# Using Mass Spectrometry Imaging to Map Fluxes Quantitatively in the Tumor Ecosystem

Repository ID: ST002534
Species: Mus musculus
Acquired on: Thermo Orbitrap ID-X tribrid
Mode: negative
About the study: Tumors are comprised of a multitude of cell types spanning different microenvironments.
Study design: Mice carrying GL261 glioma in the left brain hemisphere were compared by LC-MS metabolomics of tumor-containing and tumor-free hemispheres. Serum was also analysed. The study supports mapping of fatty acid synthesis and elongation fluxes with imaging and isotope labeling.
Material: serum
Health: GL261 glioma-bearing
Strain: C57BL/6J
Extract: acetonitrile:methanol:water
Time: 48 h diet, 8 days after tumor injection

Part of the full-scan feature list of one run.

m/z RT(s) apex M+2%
258.785 209 1.0e4 -
167.067 209 9.7e3 -
200.095 209 9.5e3 -
245.098 209 9.0e3 -
310.902 209 8.7e3 -
258.110 209 8.2e3 -
221.076 209 7.1e3 -
105.039 209 7.0e3 -
194.075 209 6.4e3 -
256.784 209 6.3e3 -
280.013 209 5.8e3 -
194.940 209 5.4e3 -
441.011 209 5.3e3 -
278.015 209 5.3e3 -
118.041 209 5.2e3 -
408.840 209 5.2e3 -
260.783 209 5.1e3 -
256.881 209 4.6e3 -
393.172 209 4.0e3 -
273.956 209 3.7e3 -
161.046 209 3.5e3 -
375.024 209 3.4e3 -
253.039 209 3.2e3 -
162.903 209 2.7e3 -
309.700 209 2.7e3 -
140.921 211 1.1e4 -
105.038 211 7.9e3 -
336.014 211 5.4e3 -
260.116 211 5.3e3 -
78.959 211 4.4e3 -
147.947 211 3.8e3 -
531.256 211 3.7e3 -
253.041 211 3.0e3 -
89.043 211 2.7e3 -
199.103 211 2.7e3 -
364.172 213 2.2e4 -
334.007 213 5.8e3 -
333.859 213 5.6e3 -
235.914 213 5.3e3 -
386.154 213 5.3e3 -
143.071 213 4.5e3 -
118.042 213 3.5e3 -
78.922 213 3.5e3 -
221.157 213 3.5e3 -
533.255 213 3.4e3 -
233.989 213 3.2e3 -
375.161 213 3.0e3 -
338.038 215 6.7e4 -
146.909 215 2.7e4 -
75.962 215 1.2e4 -
278.964 215 1.0e4 -
235.956 215 8.8e3 -
103.041 215 8.5e3 -
171.849 215 7.5e3 -
360.019 215 6.5e3 -
116.934 215 6.1e3 -
116.935 215 4.8e3 -
173.425 215 4.7e3 -
416.015 215 4.3e3 -
233.914 215 4.1e3 -
312.102 215 4.0e3 -
235.986 215 3.9e3 -
333.004 215 2.8e3 -
205.867 215 2.7e3 -
172.959 217 1.3e5 -
147.046 217 5.5e4 -
77.970 217 1.1e4 -
214.833 217 9.9e3 -
235.912 217 8.8e3 -
212.835 217 8.0e3 -
267.748 217 6.7e3 -
351.133 217 5.6e3 -
237.909 217 4.7e3 -
169.098 217 4.6e3 -
269.746 217 3.9e3 -
265.980 217 3.4e3 -
285.137 217 2.9e3 -
260.036 217 2.8e3 -
113.061 217 2.7e3 -
83.025 219 2.7e4 -
164.076 219 1.5e4 -
235.069 219 1.2e4 -
193.074 219 7.5e3 -
235.071 219 5.4e3 -
214.835 219 4.5e3 -
129.020 219 2.9e3 -
313.932 219 2.9e3 -
123.903 221 1.3e5 -
95.980 221 4.9e4 -
235.954 221 1.3e4 -
132.929 221 9.5e3 -
410.838 221 6.6e3 -
223.800 221 4.7e3 -
334.856 221 4.6e3 -
164.079 221 4.2e3 -
212.837 221 3.8e3 -
237.066 221 3.5e3 -
225.798 221 3.4e3 -
570.832 221 2.7e3 -
93.001 223 2.7e4 -
